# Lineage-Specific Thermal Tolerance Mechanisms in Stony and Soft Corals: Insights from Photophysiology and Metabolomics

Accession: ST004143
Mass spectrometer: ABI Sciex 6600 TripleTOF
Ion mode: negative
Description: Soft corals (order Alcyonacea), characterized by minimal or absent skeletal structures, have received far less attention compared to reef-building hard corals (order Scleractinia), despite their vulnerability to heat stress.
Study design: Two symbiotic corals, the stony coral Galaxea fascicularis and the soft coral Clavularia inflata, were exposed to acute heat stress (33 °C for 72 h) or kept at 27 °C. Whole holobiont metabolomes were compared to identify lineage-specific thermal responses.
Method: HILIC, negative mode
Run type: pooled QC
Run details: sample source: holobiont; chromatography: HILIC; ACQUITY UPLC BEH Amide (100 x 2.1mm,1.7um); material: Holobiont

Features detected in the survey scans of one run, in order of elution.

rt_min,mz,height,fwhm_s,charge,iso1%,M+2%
5.97,929.922,1.3e4,7,-,-,-
5.97,910.923,1.2e4,7,-,-,-
5.97,156.027,1.1e4,9,-,-,-
5.97,693.439,9.9e3,7,-,-,-
5.97,806.919,9.1e3,8,-,-,-
5.97,1068.872,5.6e3,3,-,-,-
5.97,504.976,5.4e3,8,-,-,-
5.97,1178.887,5.3e3,6,-,-,-
5.97,994.893,5.2e3,6,-,-,-
5.97,545.014,5.1e3,8,-,-,-
5.97,327.999,5.0e3,10,-,-,-
5.97,672.006,4.8e3,7,-,-,-
5.98,586.974,4.0e4,6,-,-,-
5.98,908.917,3.6e4,9,-,-,-
5.98,827.922,3.3e4,7,1,18,-
5.98,990.918,3.2e4,7,-,-,-
5.98,974.890,3.0e4,8,-,-,-
5.98,794.939,2.7e4,7,-,-,-
5.98,1138.896,2.4e4,6,-,-,-
5.98,888.920,1.2e4,6,-,-,-
5.98,847.921,9.7e3,7,-,-,-
5.98,1014.883,8.4e3,9,-,-,-
5.98,1127.419,6.4e3,6,2,105,-
5.98,676.994,5.3e3,5,-,-,-
5.98,566.470,4.2e3,6,-,-,-
5.99,659.954,4.1e4,7,-,-,-
5.99,692.938,3.4e4,8,-,-,-
5.99,1072.923,2.6e4,6,-,-,-
5.99,1085.913,2.0e4,4,1,40,-
5.99,640.456,1.4e4,7,-,-,-
5.99,225.024,1.1e4,6,-,-,-
5.99,1131.962,1.1e4,4,-,-,-
5.99,1045.416,1.0e4,2,-,-,-
5.99,742.459,1.0e4,3,-,-,-
5.99,587.475,9.6e3,6,-,-,-
5.99,1004.409,7.8e3,4,2,92,-
5.99,1045.901,7.6e3,6,-,-,-
5.99,1150.882,7.4e3,6,-,-,-
5.99,1086.416,7.3e3,5,2,108,-
5.99,463.012,6.7e3,6,-,-,-
5.99,650.979,6.1e3,10,-,-,-
5.99,1162.859,6.0e3,7,-,-,-
5.99,922.402,5.8e3,4,-,-,-
5.99,1191.890,5.3e3,5,-,-,-
5.99,1025.004,5.2e3,6,-,-,-
5.99,320.033,5.0e3,7,-,-,-
5.99,905.953,4.9e3,5,-,-,-
5.99,627.018,4.9e3,6,-,-,-
5.99,1035.896,4.3e3,4,-,-,-
5.99,1057.397,4.0e3,4,-,-,-
6.00,733.940,4.2e4,7,-,-,-
6.00,909.924,3.9e4,6,-,-,-
6.00,938.950,3.9e4,4,1,24,-
6.00,942.996,3.3e4,6,-,-,-
6.00,722.459,2.8e4,6,2,72,-
6.00,835.941,2.3e4,6,-,-,-
6.00,823.955,2.1e4,5,-,-,-
6.00,939.450,2.1e4,4,-,-,-
6.00,898.445,2.0e4,4,2,55,-
6.00,1003.910,1.9e4,5,1,38,-
6.00,1044.915,1.9e4,4,-,-,-
6.00,770.974,1.5e4,6,-,-,-
6.00,545.971,1.5e4,7,-,-,-
6.00,1015.886,1.2e4,6,-,-,-
6.00,921.907,1.2e4,6,-,-,-
6.00,730.478,1.1e4,5,-,-,-
6.00,1097.897,1.0e4,6,-,-,-
6.00,447.033,1.0e4,9,-,-,-
6.00,1011.946,8.6e3,6,-,-,-
6.00,982.910,8.1e3,6,-,-,-
6.00,365.031,8.0e3,12,-,-,-
6.00,783.456,7.8e3,5,-,-,-
6.00,1168.417,7.7e3,4,-,-,-
6.00,970.926,7.4e3,6,-,-,-
6.00,492.005,7.0e3,6,-,-,-
6.00,800.034,6.6e3,4,-,-,-
6.00,870.926,5.9e3,6,-,-,-
6.00,1052.927,5.5e3,4,-,-,-
6.00,1096.893,5.2e3,5,-,-,-
6.00,291.007,4.9e3,6,-,-,-
6.00,761.978,4.6e3,5,-,-,-
6.00,484.041,4.6e3,6,-,-,-
6.00,701.022,4.4e3,2,-,-,-
6.00,912.886,3.0e3,8,-,-,-
6.01,729.973,4.0e4,5,-,-,-
6.01,1125.051,4.0e4,4,1,18,-
6.01,979.946,3.8e4,4,-,-,-
6.01,1056.894,3.6e4,7,1,26,-
6.01,669.477,3.5e4,4,-,-,-
6.01,1020.948,3.4e4,4,1,41,-
6.01,782.955,3.4e4,6,-,-,-
6.01,763.461,3.3e4,4,-,-,-
6.01,710.479,3.3e4,4,2,47,-
6.01,845.464,3.2e4,4,-,-,-
6.01,1073.932,2.9e4,4,1,40,-
6.01,873.991,2.7e4,3,2,55,-
6.01,751.479,2.7e4,4,2,47,-
6.01,914.983,2.7e4,4,2,55,-
6.01,1155.933,2.5e4,4,-,-,-
6.01,753.936,2.4e4,7,-,-,-
6.01,955.987,2.4e4,4,-,-,-
6.01,681.456,2.3e4,6,-,-,-
6.01,628.476,2.3e4,5,-,-,-
6.01,816.444,2.3e4,6,2,50,-
6.01,857.445,2.2e4,6,2,68,-
6.01,1061.954,2.1e4,4,-,-,-
6.01,962.911,2.1e4,6,-,-,-
6.01,876.940,2.0e4,6,-,-,-
6.01,833.483,1.7e4,4,-,-,-
6.01,140.576,1.6e4,7,-,-,-
6.01,927.470,1.6e4,4,-,-,-
6.01,1126.915,1.5e4,4,1,44,-
6.01,951.427,1.5e4,4,-,-,-
6.01,607.468,1.4e4,6,-,-,-
6.01,910.427,1.4e4,6,1,25,-
6.01,1021.455,1.3e4,4,-,-,-
6.01,996.988,1.3e4,3,-,-,-
6.01,958.934,1.3e4,6,-,-,-
6.01,1143.958,1.2e4,4,-,-,-
6.01,992.433,1.2e4,6,2,108,-
6.01,905.981,1.2e4,4,-,-,-
6.01,1074.431,1.2e4,3,2,99,-
6.01,1167.909,1.1e4,4,-,-,-
6.01,1179.893,1.1e4,6,1,73,-
6.01,1156.438,1.0e4,2,-,-,-
6.01,304.057,9.7e3,6,-,-,-
6.01,1050.476,9.4e3,5,2,106,-
6.01,1062.450,9.3e3,4,-,-,-
6.01,869.426,8.4e3,6,-,-,-
6.01,824.453,8.2e3,5,-,-,-
6.01,968.469,8.0e3,4,2,140,-
6.01,1144.464,7.6e3,2,-,-,-
6.01,999.935,7.6e3,4,-,-,-
6.01,385.799,7.5e3,6,-,-,-
6.01,467.539,7.2e3,4,-,-,-
6.01,1064.900,7.0e3,5,-,-,-
6.01,795.437,7.0e3,6,-,-,-
6.01,698.501,6.9e3,3,-,-,-
6.01,1139.397,6.8e3,4,2,156,-
6.01,903.505,6.5e3,3,-,-,-
6.01,529.040,6.0e3,4,-,-,-
6.01,566.043,5.9e3,6,-,-,-
6.01,877.443,5.8e3,3,-,-,-
6.01,537.015,5.7e3,6,-,-,-
6.01,1151.379,2.9e3,5,-,-,-
6.02,991.927,4.0e4,6,1,33,-
6.02,741.954,3.9e4,6,1,12,-
6.02,804.461,2.9e4,5,2,63,-
6.02,886.465,2.3e4,5,2,84,-
6.02,792.483,2.1e4,4,-,-,-
6.02,775.441,2.0e4,6,2,47,-
6.02,980.454,1.8e4,4,-,-,-
6.02,917.935,1.7e4,6,-,-,-
6.02,635.994,1.5e4,6,-,-,-
6.02,1033.432,1.5e4,4,-,-,-
6.02,689.474,1.5e4,4,-,-,-
6.02,1154.929,1.1e4,6,-,-,-
6.02,594.988,1.1e4,4,-,-,-
6.02,142.996,1.1e4,11,-,-,-
6.02,811.978,1.1e4,3,-,-,-
6.02,780.501,1.0e4,3,2,151,-
6.02,739.499,9.8e3,3,-,-,-
6.02,1115.433,9.8e3,4,2,212,-
6.02,648.045,8.7e3,5,-,-,-
6.02,1011.933,7.6e3,6,-,-,-
6.02,836.437,6.0e3,6,-,-,-
6.02,1103.938,5.7e3,4,-,-,-
6.02,828.423,5.7e3,7,-,-,-
6.02,1098.393,5.6e3,6,2,89,-
6.02,549.278,5.4e3,4,-,-,-
6.02,599.454,4.9e3,7,-,-,-
6.02,631.017,4.7e3,3,-,-,-
6.02,222.317,4.5e3,7,-,-,-
6.02,1109.871,4.4e3,6,-,-,-
6.02,1180.399,4.4e3,4,2,186,-
6.02,455.012,4.2e3,3,-,-,-
6.02,918.454,3.9e3,3,-,-,-
6.02,573.163,2.9e3,6,-,-,-
6.03,606.967,4.2e4,7,-,-,-
6.03,700.953,3.8e4,7,-,-,-
6.03,873.981,3.1e4,4,-,-,-
6.03,565.967,2.4e4,7,-,-,-
6.03,494.993,2.3e4,9,-,-,-
6.03,943.999,1.5e4,5,2,64,-
6.03,648.473,1.3e4,6,2,55,-
6.03,673.025,1.3e4,7,-,-,-
6.03,864.958,1.2e4,5,-,-,-
6.03,742.452,1.1e4,6,-,-,-
6.03,730.470,1.1e4,5,-,-,-
6.03,992.917,9.4e3,6,-,-,-
6.03,553.991,8.9e3,7,-,-,-
6.03,701.452,8.7e3,6,-,-,-
6.03,734.936,7.2e3,9,-,-,-
6.03,660.455,6.2e3,7,-,-,-
6.03,410.002,6.0e3,9,-,-,-
6.03,658.968,5.5e3,4,-,-,-
6.03,963.401,5.4e3,2,2,107,-
6.03,619.015,5.3e3,5,-,-,-
6.03,679.975,3.9e3,8,-,-,-
6.03,611.039,3.4e3,9,-,-,-
